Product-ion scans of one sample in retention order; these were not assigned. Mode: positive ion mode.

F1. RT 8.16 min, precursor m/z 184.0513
159.9704 <100> 182.0495 <59> 170.0439 <53> 179.0461 <49>
143.9957 <38> 141.9583 <32> 131.9730 <32> 161.9707 <30>
162.0058 <28> 113.9621 <25> 173.0420 <24> 142.9841 <22>
161.0337 <22> 180.0191 <20> 125.9855 <18> 117.9781 <17>
84.9573 <16> 133.9825 <14> 160.0460 <14> 163.0081 <13>
178.0554 <12> 97.9912 <12> 152.0712 <12> 142.0275 <11>
184.0496 <11> 177.9788 <10> 172.9649 <10> 178.1349 <10>
115.9770 <10> 164.1042 <10> 143.9636 <9> 149.0870 <9>
172.8261 <8> 179.9762 <8>

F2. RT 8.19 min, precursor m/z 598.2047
598.2073 <100> 286.0717 <81> 288.0892 <36> 258.0748 <26>
289.0887 <11> 287.0756 <10> 310.1108 <8> 360.1616 <8>
273.0638 <8> 259.0750 <7> 575.3226 <6> 230.0834 <5>
339.1054 <5> 199.0726 <5> 255.0697 <5> 313.1455 <5>
495.3497 <5> 596.1767 <5> 215.0611 <4> 286.0292 <4>
501.2392 <4> 338.1072 <4> 340.1202 <4> 206.2200 <4>
576.3298 <4> 595.3783 <4> 475.2697 <4> 345.2414 <3>
141.0207 <3> 526.5090 <3> 201.0405 <3> 257.0761 <3>

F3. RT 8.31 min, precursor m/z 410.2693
410.2693 <100> 180.0654 <64> 164.0707 <19> 121.0276 <17>
248.1279 <8> 86.0240 <5> 181.0684 <5> 232.1291 <3>
220.1670 <3>

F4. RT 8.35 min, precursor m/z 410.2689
410.2686 <100> 180.0653 <85> 121.0282 <29> 164.0700 <17>
181.0693 <6> 86.0231 <6> 165.0746 <5> 342.2081 <4>

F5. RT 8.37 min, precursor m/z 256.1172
170.0404 <100> 233.1022 <95> 205.0550 <47> 224.0981 <46>
242.1111 <44> 201.0555 <40> 217.0464 <39> 229.0519 <38>
161.0368 <29> 245.1108 <25> 189.0517 <25> 234.9405 <22>
177.0522 <20> 174.0352 <19> 229.0837 <19> 169.9357 <19>
245.0599 <17> 164.2021 <16> 202.0240 <16> 164.0305 <15>
216.0751 <15> 254.1191 <15> 128.0483 <14> 217.9592 <14>
234.0879 <14> 240.0802 <14> 179.0506 <13> 215.0899 <13>
174.9306 <13> 194.0540 <13> 85.0990 <12> 179.0195 <12>
183.0717 <12> 123.0443 <11> 203.0732 <11> 244.7680 <11>

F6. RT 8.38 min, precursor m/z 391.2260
241.0847 <100> 175.0379 <84> 255.1005 <63> 391.2306 <58>
163.1487 <48> 215.0675 <38> 267.0959 <27> 149.1290 <23>
121.1005 <21> 269.1135 <21> 189.0529 <17> 242.0823 <17>
176.0405 <16> 253.0860 <15> 195.0575 <15> 200.0412 <14>
256.0748 <13> 95.0844 <13> 187.0765 <12> 309.1259 <12>
377.2332 <12> 147.0400 <11> 229.0654 <11> 257.1185 <11>
151.1495 <11> 229.0886 <10> 201.0551 <10> 212.9073 <10>
191.0771 <9> 182.0715 <9> 281.1054 <9> 327.9071 <9>
347.1554 <9> 372.2407 <9> 213.0562 <9> 223.0788 <9>

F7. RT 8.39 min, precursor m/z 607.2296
607.2305 <100> 365.1365 <60> 505.1653 <16> 605.4202 <14>
366.1377 <14> 229.0898 <3> 345.2435 <3> 346.2351 <3>
506.1541 <3> 483.0828 <3> 281.0829 <3> 529.2150 <3>

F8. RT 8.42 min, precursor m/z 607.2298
607.2334 <100> 365.1362 <85> 366.1350 <20> 505.1652 <8>
187.0398 <5> 189.0581 <4> 587.1587 <4>

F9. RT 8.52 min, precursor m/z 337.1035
337.1030 <100> 324.1035 <43> 335.1592 <24> 240.1025 <14>
319.8031 <11> 169.1095 <11> 214.0325 <11> 171.0891 <10>
304.1504 <10> 172.0919 <10> 135.0394 <9> 177.0360 <9>
281.0696 <9> 296.1462 <9> 314.7340 <9> 308.9010 <8>
329.8784 <8> 95.0870 <7> 121.0367 <7> 132.0546 <7>
161.1343 <7> 326.0968 <7> 195.0516 <7> 155.0806 <7>
168.0996 <7> 234.1424 <7> 329.9123 <7> 335.0874 <7>
181.0994 <6> 197.0945 <6> 258.8923 <6> 264.1339 <6>

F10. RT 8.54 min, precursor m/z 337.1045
337.1015 <100> 335.1675 <52> 324.1091 <26> 295.1818 <15>
278.9197 <12> 330.0304 <11> 196.0330 <11> 248.9030 <10>
297.1588 <9> 315.1894 <9> 290.8987 <9> 95.0264 <8>
292.9393 <8> 145.0577 <8> 161.0856 <8> 297.2455 <8>
300.9100 <8> 307.0855 <8> 201.0885 <8> 252.1354 <8>
195.0526 <7> 200.0444 <7> 109.0614 <7> 229.0877 <7>
231.0924 <7> 275.9992 <7> 185.1315 <7> 192.0383 <7>
308.9937 <7> 273.1501 <6> 315.0958 <6> 155.0562 <6>
228.0849 <6> 252.9057 <6>

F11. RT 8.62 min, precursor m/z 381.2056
381.2098 <100> 259.0939 <72> 203.0346 <41> 339.1625 <39>
273.1108 <35> 135.1161 <27> 325.1396 <22> 247.1016 <19>
107.0836 <17> 338.1549 <15> 313.1425 <14> 217.0500 <14>
340.1576 <13> 283.1023 <10> 175.0388 <8> 243.0625 <8>
241.0513 <7> 287.1273 <7> 204.0382 <7> 319.2375 <7>
231.0703 <6> 271.0941 <6> 299.1301 <6> 311.0518 <6>
245.0801 <6> 297.1111 <6> 108.0870 <5> 269.0729 <5>
288.1374 <5> 311.1645 <5> 285.0482 <5> 161.0982 <5>
274.1156 <5> 311.1228 <5> 314.1447 <5> 323.1301 <5>

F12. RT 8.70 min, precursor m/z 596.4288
596.4302 <100> 537.3938 <31> 538.3952 <13> 83.0488 <9>
215.1445 <9> 493.3283 <7> 319.2416 <6> 199.1488 <5>
236.1067 <5> 337.2545 <5> 435.3260 <5> 494.3690 <4>
185.1281 <4> 494.3283 <3> 173.1313 <3> 337.1066 <3>
295.2407 <3> 240.0986 <3> 209.1268 <3> 505.1766 <3>
195.1178 <2> 163.1485 <2> 211.1461 <2> 188.1203 <2>
241.1979 <2> 399.3021 <2> 172.9911 <2> 201.1619 <2>
217.1522 <2> 267.0505 <2> 205.1580 <2> 253.1485 <2>
147.1134 <2> 254.1378 <2> 355.1794 <2> 417.3240 <2>

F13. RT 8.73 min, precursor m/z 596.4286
596.4301 <100> 537.3935 <17> 493.3335 <9> 236.1058 <6>
538.3986 <6> 159.1148 <5> 100.0763 <4> 222.0964 <4>
135.1188 <3> 133.1002 <3> 117.0703 <3> 175.1469 <3>
83.0476 <3> 187.1441 <3> 240.1040 <2> 494.3250 <2>
435.3260 <2> 203.1776 <2> 215.1387 <2> 209.1367 <2>
281.1872 <2> 337.2534 <2> 223.0961 <2> 119.0879 <2>
320.2532 <2> 511.3489 <2> 109.1002 <2> 417.3270 <2>
185.1270 <2> 483.3405 <2> 227.1444 <2> 119.0495 <2>
338.2552 <2> 213.1250 <2> 291.2217 <2> 381.2855 <2>

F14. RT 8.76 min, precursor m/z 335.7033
315.1691 <100> 304.1465 <69> 229.0446 <68> 264.1672 <68>
230.1046 <63> 242.2567 <63> 334.0453 <60> 207.0267 <49>
175.0069 <48> 305.1705 <48> 317.0715 <48> 174.9846 <45>
235.0871 <45> 288.1016 <40> 313.6810 <40> 316.1619 <40>
147.1201 <38> 265.1882 <38> 276.8563 <37> 105.0676 <35>
202.1656 <34> 148.9873 <32> 203.1750 <32> 264.8157 <32>
280.2206 <32> 193.0166 <31> 203.0737 <31> 171.1163 <29>
195.0583 <29> 225.1254 <29> 233.1248 <29> 258.9094 <29>
280.0710 <29> 306.8484 <29> 106.0741 <26> 321.2590 <26>

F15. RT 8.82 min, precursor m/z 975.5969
595.3973 <100> 403.1897 <37> 596.4006 <35> 493.3301 <10>
381.2086 <10> 404.1889 <9> 975.5942 <8> 382.2078 <6>
597.4019 <6>

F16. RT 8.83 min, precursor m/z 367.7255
315.1902 <100> 306.1868 <85> 195.0535 <58> 255.1511 <56>
264.1506 <45> 177.0405 <44> 237.1329 <44> 141.0231 <41>
351.2642 <38> 306.6892 <38> 276.1640 <36> 324.2006 <32>
135.1159 <32> 279.1124 <30> 159.0328 <29> 233.0630 <20>
273.1476 <20> 190.0864 <19> 246.1457 <18> 261.1030 <18>
285.1687 <18> 344.1317 <18> 244.1358 <17> 245.0706 <17>
148.1222 <16> 121.1011 <16> 213.1619 <16> 315.6961 <16>
279.1693 <15> 216.0607 <14> 107.0836 <14> 282.1683 <14>
147.1178 <13> 224.1284 <12> 229.1383 <12> 253.1952 <12>

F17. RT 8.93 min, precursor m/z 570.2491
570.2482 <100> 354.1336 <27> 326.1382 <20> 345.2372 <4>
502.1849 <4> 355.1360 <3> 324.0833 <3> 568.2282 <3>
286.0731 <3> 327.1391 <3> 258.0747 <3> 256.0606 <3>
268.0606 <2> 228.0637 <2> 298.0698 <2> 514.1777 <2>
283.0808 <2> 282.0721 <2> 297.1192 <1> 322.1046 <1>
324.1169 <1> 242.0464 <1> 254.0827 <1> 552.2406 <1>
310.0737 <1> 296.0935 <1> 257.0658 <1> 472.1750 <1>
356.1377 <1> 256.0988 <1>

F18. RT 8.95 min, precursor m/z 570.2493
570.2497 <100> 354.1342 <31> 326.1376 <20> 345.2411 <18>
355.1399 <18> 286.0700 <10> 296.0946 <8> 258.0732 <7>
367.8822 <6> 346.2447 <5> 335.1883 <5> 327.1390 <4>
354.0939 <4> 485.1779 <4> 553.2543 <4> 259.0878 <4>
338.1023 <4> 568.2510 <4> 229.1983 <4> 201.0399 <4>
298.0683 <3> 513.2545 <3> 282.0694 <3> 300.0834 <3>
270.0781 <3> 284.8631 <3> 347.2083 <3> 441.8255 <3>
244.1558 <3> 288.1017 <3> 314.1541 <3> 323.1905 <3>
254.0774 <3> 145.0698 <3> 284.0948 <3> 339.0992 <3>

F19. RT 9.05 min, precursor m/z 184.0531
170.0430 <100> 182.0529 <53> 124.0380 <49> 161.0386 <38>
141.9593 <35> 127.9751 <34> 159.9663 <32> 116.9712 <29>
161.9717 <29> 143.9954 <26> 117.9766 <25> 172.9806 <25>
152.0318 <24> 162.0115 <22> 135.0613 <21> 102.8626 <20>
106.0380 <19> 137.9643 <19> 115.9651 <18> 135.9935 <18>
84.9604 <17> 143.9628 <17> 156.9812 <15> 97.9692 <14>
115.9803 <13> 141.9801 <13> 161.9492 <13> 177.9571 <13>
180.9878 <12> 143.0286 <8> 181.0122 <8>

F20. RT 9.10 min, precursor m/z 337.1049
337.1020 <100> 269.9272 <12> 140.8878 <12> 316.1233 <10>
229.0965 <10> 132.0490 <10> 182.0544 <9> 334.8810 <9>
298.8465 <9> 272.9144 <8> 298.1880 <8> 131.0015 <7>
276.0430 <7> 321.7844 <7> 271.0813 <6> 321.3723 <6>
255.0903 <6> 260.0927 <6> 287.0361 <6> 319.8506 <6>
326.6845 <6> 195.0521 <5> 319.9810 <5> 262.1286 <4>
297.3269 <4> 278.2264 <4> 308.9136 <4> 321.2116 <4>

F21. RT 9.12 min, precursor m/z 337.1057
337.1055 <100> 254.8541 <11> 335.2268 <11> 306.2029 <9>
315.0998 <9> 304.9100 <9> 294.1320 <8> 171.0388 <8>
270.9172 <8> 309.9605 <8> 173.0207 <7> 324.1845 <7>
145.0997 <7> 229.0867 <7> 147.1037 <6> 181.0997 <6>
315.2119 <6> 177.1245 <6> 309.9160 <6> 310.9016 <5>
163.1508 <5> 203.1778 <5> 297.8899 <5>

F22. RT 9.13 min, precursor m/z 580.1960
580.1974 <100> 338.1008 <23> 339.1064 <12> 324.0857 <11>
308.0510 <6> 284.0564 <5> 310.1059 <5> 323.0800 <5>
201.0523 <5> 283.0519 <4> 272.0541 <4> 296.0582 <4>
559.3354 <4> 252.0669 <3> 324.1205 <3> 283.8987 <3>
243.1039 <3> 237.0745 <3> 311.1137 <3> 459.2495 <3>
181.0539 <3> 270.0469 <3> 309.0617 <3> 241.0614 <2>
274.0854 <2> 349.1355 <2> 550.1710 <2> 255.1051 <2>
322.1194 <2> 292.0938 <2> 577.3044 <2> 213.1682 <2>
278.1252 <2> 501.2782 <2> 562.6036 <2> 227.0657 <2>

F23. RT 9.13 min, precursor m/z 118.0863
118.0862 <100> 94.9441 <10>

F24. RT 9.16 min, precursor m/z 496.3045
496.3062 <100> 169.1218 <31> 121.0269 <11> 166.0505 <9>
252.1783 <9> 161.1345 <8> 85.0661 <6> 95.0471 <5>
334.1587 <5> 265.0837 <4> 164.1160 <4> 356.1415 <4>
253.1754 <4> 181.0853 <4> 232.0954 <4> 150.0541 <3>
181.0669 <3> 454.4057 <3> 169.0377 <3> 438.0090 <3>
183.1006 <3> 226.9526 <3> 439.4411 <3> 465.9591 <3>
269.8296 <3> 360.1339 <3> 360.8560 <3> 402.8513 <3>
462.1303 <3> 168.0624 <3> 175.0369 <3> 251.1681 <3>
363.0846 <3> 420.7835 <3> 423.9456 <3> 173.0970 <3>

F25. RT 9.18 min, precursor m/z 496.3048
496.3054 <100> 169.1236 <43> 85.0640 <27> 252.1727 <19>
166.0500 <16> 334.1674 <12> 170.1302 <7> 187.0786 <7>
328.1879 <7> 206.1501 <6> 150.0573 <6> 205.0841 <6>
196.1100 <6> 121.0266 <5> 232.0953 <5> 267.0991 <5>
187.0340 <4> 194.0974 <4> 284.9489 <4> 378.3077 <4>
162.1319 <4> 315.0643 <4> 442.4820 <4> 265.0816 <4>
302.1678 <4> 352.8637 <4> 417.4128 <4> 486.2448 <4>
121.1028 <4> 334.1353 <4> 228.1128 <3> 286.9318 <3>
494.5534 <3> 397.7975 <3> 448.9566 <3> 451.9465 <3>

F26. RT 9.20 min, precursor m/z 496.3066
496.3081 <100> 169.1210 <31> 252.1773 <26> 85.0637 <11>
150.0543 <11> 166.0475 <9> 253.1796 <8> 161.1370 <6>
188.1091 <6> 170.1275 <6> 265.0760 <6> 266.0884 <5>
95.0847 <4> 158.0969 <4> 402.8421 <4> 107.0842 <4>
430.7818 <4> 151.0635 <4> 448.8299 <4> 323.3932 <4>
421.8272 <4> 196.1147 <4> 328.2059 <4> 476.1713 <3>
491.1637 <3> 135.1159 <3> 182.1010 <3> 323.8424 <3>
334.1434 <3> 432.9090 <3> 172.1300 <3> 206.1552 <3>
220.9043 <3> 253.1522 <3> 274.0729 <3> 416.8537 <3>

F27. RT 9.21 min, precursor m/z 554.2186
554.2188 <100> 338.1002 <28> 310.1097 <14> 526.0283 <8>
278.0812 <6> 339.1057 <6> 492.1904 <5> 157.9341 <5>
280.0572 <5> 501.2711 <5> 195.0535 <4> 510.4305 <4>
420.4552 <4> 436.6641 <4> 489.3069 <4> 507.1756 <4>
525.1671 <4> 528.5038 <4> 311.1062 <4> 441.9202 <4>
338.0362 <4> 504.0668 <4> 247.0813 <4> 270.0951 <4>
527.9965 <4> 551.2440 <4> 303.0890 <3> 355.1894 <3>
520.5067 <3> 528.9072 <3> 181.1636 <3> 324.0806 <3>
327.8834 <3> 355.9494 <3> 393.6608 <3> 447.7792 <3>

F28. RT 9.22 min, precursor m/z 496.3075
496.3104 <100> 169.1211 <55> 252.1746 <36> 85.0664 <19>
265.0861 <12> 196.1119 <12> 253.1734 <10> 161.1316 <10>
437.4878 <10> 368.8711 <9> 229.0866 <9> 170.1184 <8>
96.0925 <8> 345.1541 <8> 369.8857 <7> 163.1466 <7>
458.3184 <7> 135.1158 <6> 433.8654 <6> 318.0450 <6>
155.9757 <6> 187.0678 <6> 323.1568 <6> 373.0735 <6>
455.8164 <6> 93.0673 <6> 267.0977 <6> 390.3407 <6>
440.8384 <6> 226.9963 <5> 299.1072 <5> 167.0622 <5>
182.0921 <5> 303.3606 <5> 324.9259 <5> 334.0646 <5>

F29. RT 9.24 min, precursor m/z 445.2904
445.2915 <100> 343.2239 <25> 285.0614 <8> 125.0591 <6>
181.0881 <6> 161.1315 <6> 417.7109 <5> 201.1616 <5>
346.8263 <5> 187.1065 <5> 344.2285 <4> 203.0647 <4>
93.0688 <4> 147.1177 <4> 244.9684 <4> 335.7944 <4>
256.1099 <3> 329.2018 <3> 193.0516 <3> 259.1711 <3>
264.0549 <3> 395.9785 <3> 95.0768 <3> 145.0993 <3>
169.0927 <3> 347.0855 <3> 361.0734 <3> 81.0302 <3>
177.0449 <3> 217.0688 <3> 233.1212 <3> 251.0084 <3>
209.0255 <3> 293.8947 <3> 379.2172 <3> 383.8164 <3>

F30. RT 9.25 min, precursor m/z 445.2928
445.2945 <100> 403.1905 <15> 343.2178 <15> 241.2046 <9>
335.1213 <8> 203.1830 <8> 161.0255 <7> 344.2238 <7>
95.0838 <6> 271.9208 <6> 312.9126 <6> 119.0866 <6>
302.8459 <5> 363.1031 <5> 404.1932 <5> 187.0352 <5>
191.1081 <5> 285.0704 <5> 398.0259 <5> 281.9386 <5>
423.1324 <5> 187.1046 <5> 393.9239 <5> 137.0644 <5>
401.8626 <5> 402.8591 <5> 194.9050 <4> 364.2272 <4>
379.2090 <4> 298.0709 <4> 334.1206 <4> 352.6540 <4>
384.1163 <4> 125.0342 <4> 201.1559 <4> 442.3767 <4>

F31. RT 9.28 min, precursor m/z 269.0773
203.0648 <100> 212.0711 <88> 182.0432 <39> 217.0772 <37>
226.0836 <37> 262.9203 <32> 212.1472 <22> 266.0739 <19>
175.0282 <18> 218.8077 <16> 112.1210 <15> 259.1131 <15>
184.0358 <15> 194.0558 <15> 168.0304 <14> 213.1450 <14>
218.9064 <14> 257.0064 <14> 131.0858 <13> 137.0996 <13>
142.0443 <13> 252.0724 <13> 98.0583 <13> 224.1565 <13>
141.9922 <12> 210.0527 <12> 214.7947 <10> 238.9918 <9>
214.7659 <8> 226.2559 <7> 226.0334 <7> 256.0758 <7>
111.0901 <6> 215.0749 <6>

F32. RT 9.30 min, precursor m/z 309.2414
309.2426 <100> 215.0382 <13> 229.9315 <9> 252.2010 <8>
203.0326 <8> 270.0938 <8> 243.1037 <8> 269.1178 <7>
229.0847 <6> 199.0983 <6> 221.2231 <6> 235.0954 <6>
266.0733 <6> 297.1058 <6> 196.0570 <5> 285.6862 <5>
290.0706 <5> 153.0905 <5> 257.0491 <5> 205.0991 <5>
231.0669 <5> 275.0809 <5> 299.0969 <5> 181.0835 <5>
133.1070 <5> 184.0548 <5> 215.0690 <5> 239.0719 <5>
257.0870 <5> 307.1509 <5> 247.0986 <4> 179.0845 <4>
163.1542 <4> 184.8721 <4> 244.0697 <4> 255.1022 <4>

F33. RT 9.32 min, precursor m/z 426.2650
313.1429 <100> 381.2055 <59> 314.1466 <22> 257.0837 <16>
297.1184 <8> 271.0934 <7> 229.0458 <7> 189.0558 <6>
215.0345 <5> 253.0804 <5> 230.0540 <5> 402.0501 <5>
410.9937 <5> 159.0434 <5> 173.0966 <5> 123.1182 <4>
382.2112 <4> 241.2140 <4> 369.2466 <4>

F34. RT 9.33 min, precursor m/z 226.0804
175.0375 <100> 149.0110 <81> 203.1304 <79> 212.1379 <51>
194.1312 <44> 131.0018 <42> 123.1164 <34> 94.9549 <33>
185.0597 <32> 189.0532 <27> 116.9733 <25> 194.0560 <24>
159.0418 <23> 169.0684 <23> 187.0490 <22> 212.1132 <22>
220.2646 <22> 109.0995 <21> 113.9637 <21> 165.0206 <21>
203.0633 <20> 224.1432 <19> 162.0031 <19> 202.8432 <18>
213.0508 <18> 100.9905 <17> 199.9598 <16> 81.0678 <16>
147.0513 <16> 151.9796 <15> 182.9620 <15> 220.8895 <15>
184.9689 <14> 187.0788 <14> 95.0868 <14> 153.0696 <14>

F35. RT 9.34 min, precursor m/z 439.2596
341.1237 <100> 350.1277 <43> 313.1436 <33> 366.1473 <26>
262.0413 <25> 232.1154 <24> 409.1760 <22> 381.2162 <21>
295.1368 <16> 308.0941 <16> 368.9453 <16> 428.1089 <16>
332.1154 <15> 341.3731 <15> 408.6656 <15> 435.1754 <15>
141.0195 <14> 377.0884 <14> 108.1288 <14> 220.1704 <14>
222.0930 <14> 269.0677 <14> 352.2549 <14> 409.1229 <14>
437.5030 <14> 175.0282 <13> 253.0931 <13> 369.6689 <13>
437.4591 <13> 203.0683 <12> 333.1451 <12> 348.1993 <12>
372.0772 <12> 229.1542 <12> 264.0737 <12> 281.0900 <12>

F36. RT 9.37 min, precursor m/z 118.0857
118.0866 <100> 96.9826 <7>

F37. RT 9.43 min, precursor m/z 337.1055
337.1029 <100> 85.0636 <25> 237.1388 <21> 174.1332 <18>
289.9785 <18> 300.3471 <16> 195.0489 <16> 308.8909 <15>
324.1985 <15> 255.2088 <15> 229.1161 <14> 256.1220 <14>
227.1215 <13> 158.8720 <12> 254.8739 <12> 315.1776 <12>
147.1167 <12> 189.1228 <12> 213.1666 <12> 253.0691 <12>
288.1694 <11> 306.9024 <11> 255.1558 <10> 307.1943 <10>
324.1237 <10> 273.1158 <9> 275.1403 <9> 279.1121 <9>
295.2047 <9> 121.1032 <8> 176.0720 <8> 251.0604 <8>
305.0804 <8> 316.1671 <8> 235.0831 <8> 107.0838 <8>

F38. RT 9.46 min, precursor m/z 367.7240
324.1942 <100> 306.1857 <67> 195.0521 <59> 324.7035 <51>
282.1638 <46> 315.1895 <44> 135.1153 <42> 335.7035 <34>
264.1560 <32> 177.0404 <30> 351.2698 <28> 159.0316 <27>
297.1815 <26> 141.0225 <19> 255.1514 <18> 201.1579 <18>
306.6771 <17> 119.0848 <15> 202.0922 <14> 219.1198 <14>
254.9435 <12> 333.2070 <12> 159.1188 <12> 222.1113 <12>
347.2139 <12> 348.3955 <12> 326.6920 <11> 165.0764 <11>
237.1323 <11> 318.2017 <11> 253.1990 <11> 315.6938 <11>
325.1962 <11> 123.1155 <10> 133.0992 <10> 267.0450 <10>

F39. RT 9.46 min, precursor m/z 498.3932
498.3922 <100> 145.1009 <12> 255.2041 <11> 161.1342 <10>
271.0803 <10> 152.9710 <9> 337.2844 <9> 158.0710 <8>
267.0838 <8> 207.0333 <7> 149.1340 <7> 298.2737 <7>
478.7300 <7> 273.2225 <7> 433.0894 <7> 364.1717 <7>
197.1312 <6> 231.1859 <6> 255.0962 <6> 267.1135 <6>
405.4852 <6> 449.3084 <6> 163.1097 <6> 374.2173 <6>
121.0947 <6> 185.0967 <6> 315.1831 <6> 357.1194 <6>
187.1525 <6> 257.2326 <6> 390.8644 <6> 420.9836 <6>
461.1790 <6> 219.0244 <5> 277.1855 <5> 147.1134 <5>

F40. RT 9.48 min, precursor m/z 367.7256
324.1956 <100> 335.7044 <75> 306.1837 <58> 315.1917 <50>
215.0570 <46> 177.0423 <45> 255.1526 <43> 246.1480 <41>
159.0346 <37> 141.0210 <33> 264.1573 <32> 324.6985 <31>
238.1260 <29> 85.0644 <27> 159.1185 <27> 325.1738 <25>
347.2115 <25> 135.1127 <23> 306.6842 <20> 351.2789 <18>
123.1128 <18> 246.1061 <17> 326.7070 <17> 219.1285 <16>
234.1362 <16> 255.1083 <16> 258.1533 <16> 280.1263 <16>
288.1660 <16> 315.0685 <16> 343.2036 <16> 177.1644 <15>
200.9834 <15> 91.0512 <15> 189.0859 <15> 333.1859 <15>

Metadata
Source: Citrus sinensis
Acquired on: maXis 4G
Preparation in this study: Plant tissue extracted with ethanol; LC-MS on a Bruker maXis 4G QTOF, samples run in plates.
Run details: material: Roots; strain: Parson Brown; health: Non-Survivor; genotype: rootstock: Sour Orange; hlb disease rating: 1
Dataset: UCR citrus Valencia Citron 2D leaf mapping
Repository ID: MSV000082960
